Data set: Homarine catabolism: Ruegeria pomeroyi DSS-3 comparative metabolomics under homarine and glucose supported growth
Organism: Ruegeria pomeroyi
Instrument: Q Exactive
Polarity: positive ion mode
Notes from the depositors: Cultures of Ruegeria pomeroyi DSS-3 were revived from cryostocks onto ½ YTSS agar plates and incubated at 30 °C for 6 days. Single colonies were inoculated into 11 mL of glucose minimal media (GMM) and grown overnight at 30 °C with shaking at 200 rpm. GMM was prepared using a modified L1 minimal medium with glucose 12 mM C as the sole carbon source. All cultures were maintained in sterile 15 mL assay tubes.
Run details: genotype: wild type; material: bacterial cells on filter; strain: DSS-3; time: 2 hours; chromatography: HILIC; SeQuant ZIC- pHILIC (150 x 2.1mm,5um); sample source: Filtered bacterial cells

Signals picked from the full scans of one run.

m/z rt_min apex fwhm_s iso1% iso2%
62.0609 10.99 7.5e5 73 - -
83.0611 11.00 1.9e6 7 - -
74.0972 11.00 8.9e5 316 - -
90.0556 11.02 2.1e6 11 4 -
191.0405 11.02 5.1e5 12 7 -
93.0744 11.03 4.7e6 12 3 -
169.0585 11.05 4.0e6 13 7 -
151.0479 11.05 4.2e5 12 8 -
315.1276 11.05 2.0e5 9 - -
147.0765 11.06 6.1e7 14 6 1
225.0539 11.06 2.8e5 15 - -
172.0798 11.06 2.1e5 13 - -
101.0715 11.08 8.8e5 15 - -
73.0768 11.08 2.2e5 5 - -
148.0738 11.09 4.7e5 13 - -
185.0325 11.09 4.0e5 12 - -
132.0543 11.09 2.3e5 9 - -
348.0705 11.12 4.0e5 21 13 -
375.0377 11.12 2.6e5 18 - -
353.0557 11.14 2.3e6 18 11 2
431.0331 11.15 2.9e5 19 16 -
62.0608 11.20 9.0e5 173 - -
173.0922 11.20 6.4e5 11 11 -
181.1274 11.23 4.1e5 40 - -
162.0761 11.23 3.7e5 8 11 -
212.0530 11.23 2.5e5 9 - -
664.1170 11.25 1.2e6 18 28 8
169.1274 11.26 2.0e5 45 - -
118.0655 11.28 5.0e5 53 - -
190.0711 11.28 2.9e5 12 - -
92.0375 11.30 6.1e5 192 - -
258.1102 11.32 3.8e5 11 - -
221.1133 11.32 3.7e5 13 10 -
123.0555 11.32 2.0e5 28 - -
83.0610 11.34 1.9e6 19 - -
330.0731 11.37 1.7e6 17 13 5
346.0471 11.39 3.1e5 15 - -
308.0911 11.40 8.5e6 17 11 5
233.1133 11.40 2.3e6 13 11 -
144.9823 11.42 2.4e6 26 5 42
83.0610 11.42 2.1e6 4 - -
369.0052 11.42 2.4e5 17 - -
122.0967 11.45 1.6e6 351 - -
60.0645 11.48 7.7e5 150 - -
306.0754 11.48 2.5e5 23 - -
83.0610 11.49 2.0e6 6 - -
60.0582 11.49 3.2e5 47 - -
212.0952 11.51 5.1e6 22 8 -
189.0870 11.51 4.5e5 15 - -
194.0847 11.51 3.8e5 21 - -
148.0939 11.51 2.5e5 18 - -
85.0290 11.53 6.1e5 17 - -
131.0341 11.53 5.8e5 17 - -
131.0472 11.53 2.6e5 15 - -
148.0604 11.54 2.7e8 17 6 1
84.0450 11.54 3.4e7 17 5 -
125.0712 11.54 3.0e5 17 - -
199.0439 11.54 2.2e5 13 - -
106.0503 11.54 2.1e5 8 - -
130.0500 11.56 5.8e7 17 6 1
102.0554 11.56 1.1e7 17 5 1
171.0765 11.56 5.7e6 15 8 -
149.0576 11.56 9.7e5 17 - -
226.0378 11.56 8.8e5 30 - -
295.1136 11.56 7.2e5 22 13 -
172.0605 11.56 2.5e5 14 - -
147.5932 11.56 2.3e5 17 - -
148.5298 11.56 2.0e5 18 - -
80.0502 11.57 5.6e5 15 - -
170.0424 11.65 5.6e5 19 - -
219.0977 11.66 3.0e6 10 8 -
192.0244 11.70 6.6e5 18 7 -
114.0917 11.70 2.6e5 132 - -
90.0556 11.79 4.5e6 10 3 -
346.0096 11.81 4.3e5 12 12 -
144.0657 11.82 3.4e5 11 6 -
162.0762 11.84 1.1e6 11 7 -
372.1905 11.85 1.7e6 14 - -
377.1459 11.87 6.2e6 15 - -
376.1426 11.87 8.2e5 16 - -
76.0400 11.87 7.9e5 13 2 -
393.1198 11.87 5.8e5 16 - -
371.1871 11.87 2.2e5 13 - -
86.0607 11.89 5.2e5 15 5 -
87.0447 11.89 3.3e5 11 5 19
104.0711 11.90 3.8e6 22 - -
188.0555 11.90 8.6e5 10 8 -
160.0606 11.90 4.8e5 10 7 -
142.0500 11.90 2.6e5 10 - -
114.0554 11.90 2.2e5 10 7 -
210.0375 11.92 2.3e6 10 7 1
280.1028 11.92 4.8e5 12 11 -
226.0114 11.92 3.0e5 10 7 7
134.0450 11.97 2.2e6 14 - -
88.0400 11.97 2.4e5 14 - -
178.0088 12.01 3.2e5 15 5 -
176.1031 12.11 4.2e5 15 9 -
276.1192 12.13 1.3e6 14 11 2
159.0766 12.13 2.7e5 14 7 -
205.0821 12.14 1.2e6 12 8 1
298.1011 12.14 2.9e5 12 12 -
118.0655 12.21 4.2e5 16 - -
134.0814 12.26 2.5e5 12 5 -
173.0308 12.32 3.5e5 11 4 5
190.9928 12.39 4.5e5 11 5 -
277.1395 12.46 1.7e6 12 12 2
83.0610 12.47 2.4e6 206 - -
299.1214 12.47 4.7e5 11 13 -
64.0166 12.47 2.8e5 93 - -
118.0655 12.49 3.5e5 5 - -
118.0655 12.57 3.9e5 5 - -
399.1447 12.67 1.7e6 19 16 4
377.1459 12.71 2.2e6 14 - -
372.1905 12.71 6.6e5 13 - -
376.1425 12.71 2.9e5 14 - -
118.0655 12.76 4.1e5 17 - -
118.0655 13.01 3.5e5 4 - -
118.0655 13.13 3.9e5 14 - -
128.9537 13.32 5.3e5 58 - -
118.0655 13.40 4.0e5 17 - -
369.0507 13.54 3.7e5 15 - -
277.1033 13.60 3.7e5 11 12 -
118.0655 13.62 4.0e5 7 - -
118.0655 13.72 3.9e5 5 - -
130.0501 13.79 3.7e5 6 5 -
156.9908 13.79 2.2e5 7 - -
164.9207 13.82 2.3e5 12 - -
142.9387 13.85 3.0e5 15 - -
262.8880 13.85 2.0e5 12 - -
118.0655 13.89 4.2e5 10 - -
277.1032 14.00 4.1e5 10 13 -
613.1597 14.00 4.0e5 13 27 10
118.0655 14.05 4.2e5 13 - -
114.0917 14.10 2.7e5 100 - -
133.0279 14.16 7.3e6 11 - -
248.0218 14.16 3.6e6 9 0 9
363.0157 14.16 1.2e6 8 - -
593.0039 14.16 9.3e5 8 8 22
230.9953 14.16 9.2e5 9 - -
478.0100 14.16 9.0e5 8 5 19
707.9980 14.16 5.4e5 8 12 28
135.0237 14.16 3.4e5 10 - -
137.9833 14.16 2.7e5 16 - -
822.9920 14.16 2.2e5 8 25 38
252.9772 14.16 2.0e5 13 - -
118.0655 14.18 4.0e5 7 - -
118.0655 14.38 4.1e5 23 - -
262.8881 14.42 2.0e5 24 - -
148.0605 14.46 5.1e5 29 6 -
142.9387 14.49 3.1e5 68 - -
104.0711 14.62 9.0e5 220 - -
164.9207 14.68 2.4e5 134 - -
118.0655 14.77 4.1e5 18 - -
118.0655 14.99 4.0e5 19 - -
118.0655 15.31 4.0e5 6 - -
62.0608 15.36 6.1e5 252 - -
118.0655 15.38 5.9e5 5 - -
156.9908 15.38 2.1e5 4 - -
118.0655 15.48 4.2e5 4 - -
147.0997 15.90 3.0e5 106 - -
118.0655 15.92 4.8e5 26 - -
118.0655 16.00 4.9e5 8 - -
148.1060 16.01 3.6e6 115 11 -
74.0972 16.14 1.2e6 585 - -
165.1326 16.16 9.4e5 115 - -
118.0655 16.32 4.1e5 6 - -
118.0655 16.38 4.4e5 10 - -
118.0655 16.70 4.3e5 13 - -
218.1501 16.92 6.4e5 22 10 -
118.0655 16.96 4.2e5 16 - -
118.0655 17.07 4.4e5 8 - -
118.0655 17.25 4.5e5 39 - -
104.1074 17.74 1.1e6 56 - -
118.0655 17.92 4.2e5 16 - -
60.0582 18.15 2.1e5 13 - -
104.0711 18.18 5.1e5 416 - -
118.0655 18.18 4.5e5 10 - -
118.0655 18.25 4.9e5 38 - -
157.0739 18.26 5.2e5 282 - -
94.0657 18.39 3.2e5 64 7 -
60.0582 19.08 2.2e5 24 - -
118.0655 19.49 5.0e5 51 - -
147.1129 19.52 3.0e5 28 - -
60.0582 19.65 2.0e5 7 - -
77.0427 20.40 2.1e5 35 - -
60.0582 20.48 2.3e5 12 - -
60.0582 20.53 2.3e5 4 - -
175.1190 20.56 2.9e6 29 7 -
118.0655 20.56 5.3e5 62 - -
123.0406 20.59 2.2e5 69 - -
185.1273 20.61 8.0e6 30 - -
60.0582 20.61 2.3e5 5 - -
184.1240 20.64 3.4e5 30 - -
60.0582 20.70 2.2e5 5 - -
118.0654 20.83 5.3e5 10 - -
118.0655 21.14 5.6e5 96 - -
123.0406 22.04 2.4e5 77 - -
123.0406 22.18 2.2e5 10 - -
255.0976 22.22 3.1e5 40 - -
123.0555 22.27 2.6e5 39 - -
